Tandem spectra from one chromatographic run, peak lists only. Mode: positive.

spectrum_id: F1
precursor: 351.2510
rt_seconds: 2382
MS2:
  (125.048, 12)
  (125.079, 9)
  (163.143, 13)
  (200.221, 12)
  (239.037, 17)
  (285.252, 4)
  (326.074, 14)
  (349.179, 17)
  (349.236, 12)
  (349.277, 18)
  (351.250, 100)
//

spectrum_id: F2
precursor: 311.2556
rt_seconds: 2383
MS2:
  (50.905, 19)
  (81.938, 19)
  (98.897, 23)
  (156.883, 25)
  (162.025, 20)
  (174.943, 29)
  (221.148, 15)
  (231.813, 6)
  (242.917, 20)
  (270.177, 20)
  (280.197, 31)
  (309.138, 52)
  (309.207, 52)
  (311.251, 100)
//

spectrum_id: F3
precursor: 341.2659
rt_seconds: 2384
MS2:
  (134.998, 10)
  (145.103, 13)
  (213.158, 4)
  (241.787, 3)
  (270.975, 10)
  (285.179, 5)
  (301.155, 12)
  (322.083, 13)
  (327.196, 8)
  (336.673, 7)
  (338.664, 8)
  (339.218, 13)
  (341.266, 100)
//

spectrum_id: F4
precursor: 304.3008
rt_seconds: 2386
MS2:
  (82.104, 28)
  (91.054, 80)
  (108.082, 33)
  (159.813, 36)
  (184.208, 22)
  (199.047, 9)
  (211.189, 18)
  (212.235, 100)
  (222.048, 29)
  (231.029, 31)
  (233.047, 25)
  (236.126, 41)
  (257.201, 48)
  (301.293, 20)
//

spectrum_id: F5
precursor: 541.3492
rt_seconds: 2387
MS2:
  (135.005, 100)
  (146.121, 58)
  (149.043, 49)
  (158.972, 62)
  (186.120, 61)
  (277.173, 58)
  (402.296, 55)
  (417.265, 45)
  (439.207, 58)
  (473.338, 62)
  (522.421, 61)
  (538.583, 64)
  (538.782, 57)
  (539.367, 50)
//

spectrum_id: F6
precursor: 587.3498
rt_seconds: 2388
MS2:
  (116.053, 5)
  (243.836, 5)
  (293.939, 7)
  (303.132, 5)
  (409.728, 5)
  (440.275, 6)
  (457.282, 8)
  (458.280, 6)
  (553.920, 5)
  (554.383, 6)
  (568.688, 6)
  (584.021, 5)
  (584.463, 5)
  (587.347, 100)
//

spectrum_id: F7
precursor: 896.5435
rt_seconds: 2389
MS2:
  (146.981, 82)
  (199.167, 69)
  (259.166, 70)
  (400.061, 89)
  (497.329, 77)
  (543.444, 76)
  (645.482, 100)
  (646.506, 74)
  (707.530, 84)
  (726.587, 65)
  (769.469, 97)
  (828.543, 86)
  (894.565, 78)
  (896.550, 66)
//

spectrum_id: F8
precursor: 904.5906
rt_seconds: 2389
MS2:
  (146.978, 59)
  (243.820, 49)
  (286.995, 57)
  (627.535, 57)
  (721.509, 63)
  (721.541, 61)
  (722.513, 100)
  (723.549, 57)
  (726.521, 56)
  (775.550, 67)
  (806.596, 54)
  (901.630, 56)
  (902.593, 55)
  (904.592, 75)
//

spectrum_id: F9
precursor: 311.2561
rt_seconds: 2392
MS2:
  (199.878, 14)
  (249.146, 14)
  (306.368, 8)
  (309.140, 52)
  (309.202, 27)
  (309.270, 7)
  (311.254, 100)
//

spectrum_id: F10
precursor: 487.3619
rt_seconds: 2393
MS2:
  (176.988, 23)
  (188.153, 24)
  (240.148, 19)
  (350.118, 22)
  (351.245, 25)
  (366.235, 19)
  (420.247, 22)
  (445.267, 31)
  (471.376, 20)
  (485.107, 40)
  (485.292, 46)
  (485.322, 38)
  (485.355, 31)
  (487.360, 100)
//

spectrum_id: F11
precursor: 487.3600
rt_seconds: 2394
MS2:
  (158.990, 15)
  (163.082, 17)
  (222.899, 20)
  (361.164, 17)
  (391.792, 15)
  (398.305, 15)
  (400.292, 14)
  (433.364, 15)
  (446.274, 14)
  (446.963, 14)
  (484.298, 16)
  (485.341, 30)
  (485.359, 26)
  (487.354, 100)
//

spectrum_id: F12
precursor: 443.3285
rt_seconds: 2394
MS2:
  (174.941, 58)
  (177.160, 54)
  (204.216, 57)
  (285.266, 37)
  (295.317, 35)
  (337.658, 37)
  (386.266, 49)
  (391.135, 57)
  (404.212, 42)
  (406.370, 40)
  (440.254, 49)
  (440.325, 56)
  (441.321, 97)
  (441.352, 100)
//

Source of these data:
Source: Mus musculus
Instrument: maXis
Material: brain
Dataset: Autism MIA mouse model 20140808
